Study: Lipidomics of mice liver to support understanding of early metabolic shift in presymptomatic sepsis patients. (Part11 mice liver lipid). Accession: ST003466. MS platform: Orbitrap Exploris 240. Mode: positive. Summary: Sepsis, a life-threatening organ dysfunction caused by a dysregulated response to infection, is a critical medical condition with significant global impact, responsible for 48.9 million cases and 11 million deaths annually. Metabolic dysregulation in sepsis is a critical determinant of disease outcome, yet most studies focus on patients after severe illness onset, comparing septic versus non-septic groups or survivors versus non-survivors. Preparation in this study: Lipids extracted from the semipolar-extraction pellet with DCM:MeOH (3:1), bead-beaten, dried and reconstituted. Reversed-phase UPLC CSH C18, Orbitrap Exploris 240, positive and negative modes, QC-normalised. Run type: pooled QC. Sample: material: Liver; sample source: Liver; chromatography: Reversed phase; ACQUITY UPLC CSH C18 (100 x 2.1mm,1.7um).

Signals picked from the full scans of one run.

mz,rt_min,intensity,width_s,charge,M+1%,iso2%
817.191,13.54,4.0e5,3,1,70,58
947.198,13.54,2.6e5,3,-,-,-
945.199,13.54,2.4e5,3,-,-,-
842.059,13.54,2.2e5,3,-,-,-
979.060,13.54,2.0e5,3,-,-,-
669.544,13.54,1.9e5,3,-,-,-
341.305,13.54,1.8e5,3,-,-,-
728.619,13.55,1.9e6,4,1,51,18
988.730,13.55,1.2e6,4,2,74,-
1010.710,13.55,5.8e5,4,1,60,-
742.634,13.55,5.6e5,3,1,50,-
662.572,13.55,4.9e5,5,1,44,-
667.528,13.55,4.4e5,5,1,46,-
990.734,13.55,2.4e5,3,-,-,-
1017.924,13.55,1.8e5,3,3,220,-
730.575,13.56,1.7e6,5,1,46,-
712.585,13.56,6.4e5,3,1,57,-
752.558,13.56,5.7e5,9,-,-,-
972.732,13.56,4.1e5,3,-,-,-
978.761,13.56,3.6e5,7,-,-,-
1058.255,13.56,3.2e5,5,1,75,78
964.781,13.56,3.1e5,11,-,-,-
760.583,13.56,2.2e5,4,1,64,-
616.463,13.56,1.8e5,9,-,-,-
995.349,13.57,1.7e6,3,1,86,-
994.347,13.57,1.7e6,3,-,-,-
1022.380,13.57,1.6e6,3,1,96,81
849.600,13.57,1.0e6,6,-,-,-
1008.349,13.57,8.4e5,3,1,87,-
1007.343,13.57,6.6e5,3,-,-,-
872.676,13.57,6.6e5,5,-,-,-
865.573,13.57,6.6e5,5,-,-,-
850.673,13.57,3.8e5,5,-,-,-
916.679,13.57,3.3e5,5,-,-,-
995.722,13.57,1.9e5,3,-,-,-
706.496,13.57,1.9e5,7,-,-,-
702.413,13.57,1.8e5,7,-,-,-
1038.319,13.58,8.3e5,3,1,100,-
1138.251,13.58,7.4e5,9,-,-,-
756.590,13.58,5.3e5,4,-,-,-
892.298,13.58,3.7e5,3,-,-,-
828.692,13.58,3.5e5,3,-,-,-
1027.598,13.58,2.8e5,4,-,-,-
424.363,13.58,2.0e5,8,-,-,-
844.645,13.59,1.5e6,6,1,53,-
802.572,13.59,5.0e5,5,-,-,-
734.570,13.59,2.6e5,4,-,-,-
614.484,13.59,2.5e5,22,-,-,-
903.654,13.61,1.8e6,5,1,45,16
1187.351,13.61,1.6e6,5,-,-,-
1167.255,13.61,1.4e6,4,1,99,91
836.167,13.61,1.4e6,3,-,-,-
897.637,13.61,1.1e6,5,1,44,-
426.320,13.61,6.2e5,4,2,76,-
951.635,13.61,5.9e5,5,-,-,-
971.643,13.61,5.5e5,5,-,-,-
740.556,13.61,5.1e5,6,-,-,-
285.010,13.61,4.8e5,3,-,-,-
890.661,13.61,4.7e5,3,-,-,-
227.452,13.61,4.6e5,5,-,-,-
779.572,13.61,3.8e5,5,-,-,-
452.395,13.61,3.1e5,8,-,-,-
331.248,13.61,3.0e5,9,-,-,-
625.237,13.61,2.6e5,23,-,-,-
203.086,13.62,1.5e6,5,-,-,-
1148.493,13.62,1.4e6,3,-,-,-
1173.340,13.62,9.0e5,4,-,-,-
359.028,13.62,8.0e5,3,-,-,-
822.658,13.62,7.6e5,3,2,107,-
965.623,13.62,6.4e5,5,1,50,-
893.624,13.62,6.4e5,5,1,79,92
866.653,13.62,5.5e5,3,-,-,-
933.634,13.62,5.3e5,6,-,-,-
299.062,13.62,5.2e5,5,-,-,-
338.342,13.62,5.0e5,14,-,-,-
227.449,13.62,5.0e5,5,-,-,-
355.070,13.62,4.9e5,3,-,-,-
883.649,13.62,4.4e5,5,-,-,-
1139.253,13.62,3.5e5,8,-,-,-
242.121,13.62,3.3e5,12,-,-,-
570.458,13.62,3.3e5,9,-,-,-
602.447,13.62,3.2e5,6,-,-,-
484.385,13.62,3.0e5,7,-,-,-
825.623,13.63,1.4e6,4,1,56,27
1404.173,13.63,9.1e5,3,-,-,-
1195.222,13.63,6.1e5,6,1,101,80
1251.284,13.63,5.5e5,5,1,93,-
224.128,13.63,4.6e5,100,-,-,-
765.577,13.63,4.4e5,42,-,-,-
800.655,13.63,3.5e5,4,-,-,-
274.274,13.63,3.4e5,9,-,-,-
361.366,13.63,3.3e5,7,-,-,-
283.175,13.63,3.2e5,12,-,-,-
1206.792,13.63,2.9e5,7,-,-,-
818.652,13.64,9.9e5,8,1,57,-
693.565,13.64,9.5e5,4,1,48,-
877.640,13.64,8.1e5,4,1,66,-
603.534,13.64,6.0e5,3,-,-,-
953.302,13.64,5.2e5,3,1,59,-
838.629,13.64,5.1e5,9,-,-,-
1194.221,13.64,4.9e5,8,-,-,-
839.631,13.64,4.8e5,3,1,67,-
871.621,13.64,4.8e5,4,-,-,-
939.608,13.64,4.0e5,5,-,-,-
1134.254,13.65,1.7e6,9,1,90,102
625.516,13.65,1.1e6,3,1,31,-
814.284,13.65,8.1e5,3,-,-,-
819.695,13.65,7.8e5,4,-,-,-
816.283,13.65,5.7e5,3,1,69,-
620.561,13.65,4.7e5,2,-,-,-
1194.023,13.65,2.4e5,3,-,-,-
540.447,13.65,2.2e5,4,-,-,-
614.567,13.66,9.6e5,7,1,37,-
628.587,13.66,8.5e5,3,1,44,-
1190.315,13.66,8.3e5,3,1,108,-
313.274,13.66,5.8e5,7,-,-,-
1220.039,13.66,5.3e5,3,1,106,-
851.595,13.66,5.2e5,3,-,-,-
659.483,13.66,4.6e5,3,-,-,-
952.300,13.66,4.0e5,3,-,-,-
569.514,13.66,3.6e5,2,-,-,-
1162.283,13.66,3.0e5,3,1,104,105
721.454,13.66,2.5e5,3,-,-,-
432.280,13.66,2.0e5,23,-,-,-
667.505,13.67,1.5e6,2,-,-,-
629.550,13.67,1.4e6,4,1,49,-
835.620,13.67,1.3e6,4,1,65,-
795.628,13.67,1.2e6,4,1,58,-
674.608,13.67,8.5e5,3,1,43,-
684.239,13.67,8.2e5,3,1,54,45
858.696,13.67,5.2e5,3,1,56,-
689.626,13.67,2.3e5,3,-,-,-
669.510,13.67,2.1e5,3,-,-,-
642.598,13.67,2.1e5,5,-,-,-
1186.018,13.68,1.3e6,3,1,89,37
1132.274,13.68,3.2e5,4,1,107,-
610.625,13.68,3.0e5,41,-,-,-
872.714,13.68,2.8e5,3,-,-,-
882.698,13.68,2.3e5,6,1,67,-
760.462,13.68,1.8e5,3,-,-,-
742.281,13.69,9.4e5,4,1,73,42
1246.056,13.69,3.1e5,6,-,-,-
1212.033,13.70,1.4e6,3,1,81,46
668.615,13.70,6.4e5,6,1,59,-
595.529,13.70,5.4e5,3,-,-,-
1443.257,13.70,3.9e5,5,1,119,86
677.548,13.70,3.1e5,3,-,-,-
1442.255,13.70,2.7e5,3,-,-,-
822.643,13.70,2.7e5,3,-,-,-
640.587,13.71,1.7e6,5,1,45,-
842.663,13.71,1.5e6,6,1,55,20
654.604,13.71,1.4e6,3,1,48,-
577.518,13.71,5.5e5,5,-,-,-
1387.195,13.71,5.3e5,7,1,109,91
839.699,13.71,4.8e5,5,1,65,-
578.522,13.71,3.7e5,3,-,-,-
339.289,13.71,3.7e5,8,-,-,-
672.593,13.71,3.4e5,3,-,-,-
756.591,13.71,2.0e5,5,-,-,-
778.915,13.71,1.9e5,8,-,-,-
680.480,13.73,2.0e6,49,-,-,-
371.240,13.73,6.7e5,22,-,-,-
676.588,13.73,4.6e5,3,-,-,-
893.626,13.73,3.8e5,7,-,-,-
951.637,13.73,3.3e5,5,1,69,-
856.682,13.73,3.2e5,7,-,-,-
955.609,13.73,3.1e5,5,-,-,-
920.642,13.73,3.0e5,5,1,59,-
703.598,13.73,3.0e5,3,-,-,-
685.204,13.73,3.0e5,22,-,-,-
710.394,13.73,2.8e5,8,-,-,-
833.159,13.73,2.6e5,4,-,-,-
848.514,13.73,2.5e5,13,-,-,-
978.760,13.73,2.5e5,5,-,-,-
610.184,13.73,2.4e5,32,-,-,-
749.546,13.73,2.1e5,5,-,-,-
706.496,13.73,2.0e5,32,-,-,-
696.650,13.73,2.0e5,9,-,-,-
1330.977,13.73,1.9e5,3,-,-,-
738.549,13.74,1.8e6,64,-,-,-
851.640,13.74,1.7e6,4,1,47,-
688.584,13.74,1.5e6,4,1,63,-
645.545,13.74,1.5e6,3,1,40,-
903.654,13.74,1.4e6,5,1,53,-
892.678,13.74,1.4e6,3,1,55,31
341.305,13.74,1.0e6,4,1,32,-
1353.205,13.74,1.0e6,3,1,105,75
1480.205,13.74,1.0e6,3,1,113,-
1352.205,13.74,7.3e5,3,-,-,-
203.086,13.74,6.9e5,5,-,-,-
836.167,13.74,6.2e5,5,-,-,-
951.322,13.74,6.1e5,2,-,-,-
965.623,13.74,5.5e5,5,1,57,-
735.513,13.74,5.1e5,3,-,-,-
426.320,13.74,5.0e5,4,2,60,-
950.321,13.74,4.8e5,3,-,-,-
729.499,13.74,4.7e5,4,1,50,-
203.081,13.74,3.8e5,4,-,-,-
934.638,13.74,2.7e5,5,-,-,-
883.650,13.74,2.6e5,6,-,-,-
992.811,13.74,2.5e5,9,-,-,-
626.235,13.74,2.5e5,7,-,-,-
881.658,13.74,2.4e5,5,-,-,-
728.495,13.74,2.4e5,15,-,-,-
797.486,13.74,2.4e5,3,-,-,-
203.424,13.74,2.4e5,3,-,-,-
616.463,13.74,2.3e5,16,-,-,-
895.626,13.74,2.2e5,5,-,-,-
1247.059,13.74,2.0e5,7,-,-,-
1298.342,13.74,2.0e5,7,-,-,-
344.228,13.74,2.0e5,8,-,-,-
611.185,13.74,2.0e5,32,-,-,-
739.886,13.74,1.9e5,6,-,-,-
937.753,13.74,1.9e5,13,-,-,-
722.528,13.75,1.6e6,66,1,56,19
866.663,13.75,1.4e6,5,1,60,-
1297.144,13.75,8.0e5,3,1,118,81
897.635,13.75,7.3e5,5,1,52,41
833.606,13.75,6.8e5,9,-,-,-
1296.144,13.75,5.6e5,3,-,-,-
964.781,13.75,3.8e5,12,1,65,-
716.639,13.75,3.5e5,3,-,-,-
653.571,13.75,2.9e5,3,-,-,-
788.620,13.75,2.9e5,7,-,-,-
682.486,13.75,2.8e5,13,-,-,-
1033.611,13.75,2.8e5,6,-,-,-
870.695,13.75,2.7e5,11,-,-,-
236.168,13.75,2.3e5,9,-,-,-
227.450,13.75,2.2e5,4,-,-,-
566.570,13.75,2.1e5,7,-,-,-
849.580,13.75,1.8e5,6,-,-,-
828.650,13.76,1.1e6,7,1,61,-
1288.063,13.76,8.8e5,3,1,105,-
884.712,13.76,6.7e5,8,1,66,-
968.317,13.76,6.0e5,5,1,44,-
854.665,13.76,2.1e5,8,-,-,-
1039.628,13.76,1.9e5,3,-,-,-
980.333,13.77,1.2e6,4,1,78,75
952.302,13.77,1.1e6,4,1,85,75
579.535,13.77,8.1e5,5,1,51,-
966.317,13.77,7.8e5,5,-,-,-
667.603,13.77,6.3e5,5,-,-,-
596.561,13.77,4.6e5,5,-,-,-
889.232,13.77,4.1e5,3,1,81,81
929.220,13.77,3.3e5,3,1,65,86
561.524,13.77,2.8e5,4,-,-,-
905.660,13.77,2.4e5,5,-,-,-
1133.275,13.77,1.7e5,6,-,-,-
601.517,13.78,1.6e6,4,1,38,-
617.486,13.78,4.7e5,3,1,51,-
945.200,13.78,2.8e5,3,1,77,85
1162.284,13.78,2.6e5,3,1,100,-
792.589,13.78,2.1e5,5,-,-,-
746.326,13.79,3.4e5,3,-,-,-
1059.256,13.80,4.6e5,5,1,84,59
605.550,13.80,4.5e5,4,1,46,-
1058.256,13.80,3.9e5,7,-,-,-
622.577,13.80,3.6e5,4,1,43,-
852.686,13.80,2.9e5,3,1,80,-
627.532,13.81,8.9e5,3,1,44,-
868.679,13.81,5.8e5,7,1,56,-
774.601,13.81,2.2e5,5,-,-,-
594.582,13.82,7.5e5,4,1,43,-
616.564,13.82,6.8e5,4,1,41,-
576.572,13.82,3.7e5,3,1,33,-
667.670,13.82,3.1e5,4,1,44,-
569.434,13.82,2.1e5,7,-,-,-
832.663,13.83,8.2e5,4,1,57,-
1087.161,13.83,7.5e5,3,1,74,57
1086.160,13.83,6.2e5,3,-,-,-
810.682,13.83,5.8e5,5,1,64,-
1204.239,13.83,4.0e5,5,1,91,96
1142.220,13.83,2.5e5,3,1,112,84
1218.253,13.83,2.2e5,5,-,-,-
817.704,13.83,2.2e5,6,-,-,-
844.671,13.83,2.1e5,4,-,-,-
702.413,13.83,1.9e5,14,-,-,-
1292.238,13.85,1.6e6,5,-,-,-
1232.272,13.85,1.3e6,5,1,112,-
842.663,13.85,9.5e5,5,-,-,-
1265.208,13.85,7.1e5,4,1,92,70
1264.206,13.85,5.5e5,4,-,-,-
1280.221,13.85,5.5e5,4,1,70,38
1278.222,13.85,4.3e5,4,1,94,-
1219.255,13.85,2.9e5,5,1,89,62
711.516,13.85,2.7e5,6,-,-,-
1182.211,13.85,2.7e5,5,-,-,-
1257.106,13.85,2.3e5,4,1,114,-
677.569,13.85,1.8e5,4,-,-,-
1102.314,13.85,1.8e5,3,-,-,-
669.544,13.86,1.5e6,4,1,43,12
666.603,13.86,1.4e6,4,-,-,-
680.619,13.86,1.1e6,4,1,46,16
685.517,13.86,7.8e5,4,1,44,-
694.634,13.86,2.8e5,5,1,48,-
706.634,13.86,2.8e5,3,-,-,-
337.274,13.86,1.8e5,7,-,-,-
664.588,13.87,1.8e6,4,1,51,-
789.684,13.87,7.8e5,5,1,63,-
784.666,13.87,4.6e5,4,1,56,-
806.647,13.87,3.9e5,4,-,-,-
692.619,13.87,2.9e5,3,-,-,-
1445.383,13.87,2.8e5,3,-,-,-
950.801,13.87,2.8e5,5,1,74,-
955.758,13.87,2.4e5,3,-,-,-
1448.381,13.87,2.1e5,3,-,-,-
1268.263,13.87,1.9e5,3,1,89,-
1083.255,13.88,7.5e5,3,1,75,53
1082.253,13.88,6.5e5,4,-,-,-
1446.383,13.88,4.1e5,4,-,-,-
629.555,13.88,2.8e5,4,-,-,-
1054.221,13.88,2.6e5,3,1,89,-
927.726,13.88,2.0e5,6,1,58,-
704.666,13.89,5.7e5,3,-,-,-
747.733,13.89,3.4e5,3,1,52,-
651.532,13.89,3.0e5,3,-,-,-
850.632,13.89,2.0e5,4,-,-,-
1314.201,13.90,1.5e6,3,1,94,-
698.255,13.90,9.9e5,5,1,66,57
691.672,13.90,7.4e5,4,1,59,-
824.617,13.90,4.9e5,5,-,-,-
733.718,13.90,3.6e5,3,-,-,-
1288.186,13.91,1.0e6,3,1,73,-
679.672,13.91,7.7e5,4,-,-,-
258.098,13.91,2.4e5,97,-,-,-
426.343,13.91,1.8e5,14,-,-,-
658.553,13.92,1.1e6,4,-,-,-
659.556,13.92,8.2e5,3,-,-,-
359.028,13.92,4.2e5,5,-,-,-
748.546,13.92,3.5e5,5,-,-,-
1117.332,13.92,3.5e5,5,-,-,-
304.300,13.92,3.5e5,84,-,-,-
1445.258,13.92,3.1e5,10,-,-,-
936.750,13.92,2.9e5,5,-,-,-
753.567,13.92,2.5e5,6,-,-,-
695.021,13.92,2.5e5,5,-,-,-
1074.287,13.93,1.9e6,4,1,101,91
1261.372,13.93,1.1e6,5,-,-,-
203.086,13.93,9.4e5,4,-,-,-
1221.162,13.93,9.4e5,3,1,104,67
1130.349,13.93,9.1e5,4,1,106,107
1241.272,13.93,7.7e5,4,1,103,-
1247.358,13.93,5.4e5,5,-,-,-
1102.317,13.93,4.2e5,5,-,-,-
1313.195,13.93,4.2e5,3,-,-,-
299.062,13.93,3.8e5,4,-,-,-
1386.288,13.93,3.1e5,7,-,-,-
355.070,13.93,3.1e5,5,-,-,-
528.411,13.93,3.0e5,12,-,-,-
700.426,13.93,2.2e5,7,-,-,-
268.978,13.93,2.2e5,4,-,-,-
239.149,13.93,1.9e5,11,-,-,-
305.341,13.93,1.9e5,3,-,-,-
832.663,13.95,1.9e6,4,1,60,-
810.682,13.95,1.4e6,4,1,61,24
1135.254,13.95,1.1e6,5,1,96,69
1190.314,13.95,1.0e6,5,1,110,98
1221.530,13.95,8.2e5,3,-,-,-
1117.244,13.95,7.3e5,3,1,99,74
1116.244,13.95,5.5e5,3,-,-,-
1187.306,13.95,5.1e5,3,1,47,-
891.653,13.95,4.9e5,3,-,-,-
1383.290,13.95,4.8e5,8,-,-,-
1174.304,13.95,4.7e5,3,1,56,69
1177.297,13.95,3.9e5,6,-,-,-
1163.285,13.95,3.8e5,3,-,-,-
537.536,13.95,3.6e5,9,-,-,-
1311.194,13.95,3.3e5,4,-,-,-
665.498,13.95,2.7e5,7,-,-,-
703.584,13.95,2.5e5,5,-,-,-
227.450,13.95,2.5e5,5,-,-,-
440.358,13.95,2.5e5,8,-,-,-
784.578,13.95,2.4e5,8,-,-,-
556.442,13.95,2.4e5,26,-,-,-
274.274,13.95,2.3e5,77,-,-,-
350.892,13.95,2.1e5,28,-,-,-
600.468,13.95,1.9e5,15,-,-,-
1369.268,13.95,1.9e5,5,-,-,-
823.666,13.96,1.8e6,5,1,49,-
1134.254,13.96,8.7e5,5,-,-,-
865.574,13.96,5.8e5,4,1,58,-
688.587,13.96,3.7e5,3,-,-,-
701.525,13.96,2.0e5,7,-,-,-
844.645,13.97,1.5e6,4,1,63,20
833.709,13.97,1.3e6,5,1,55,-
1327.227,13.97,9.8e5,7,1,105,77
684.203,13.97,4.0e5,58,-,-,-
1390.193,13.97,2.7e5,6,1,66,-
854.666,13.97,1.9e5,3,-,-,-
1097.400,13.98,1.8e6,3,1,89,46
1096.398,13.98,1.5e6,4,-,-,-
564.644,13.98,1.3e6,4,1,41,-
1293.239,13.98,9.6e5,3,-,-,-
1236.176,13.98,9.5e5,4,1,122,-
1068.365,13.98,7.4e5,3,1,87,77
818.225,13.98,7.1e5,3,1,67,50
793.614,13.98,5.9e5,3,1,65,-
1083.369,13.98,5.4e5,3,-,-,-
811.626,13.98,5.1e5,3,-,-,-
686.440,13.98,5.1e5,29,1,39,-
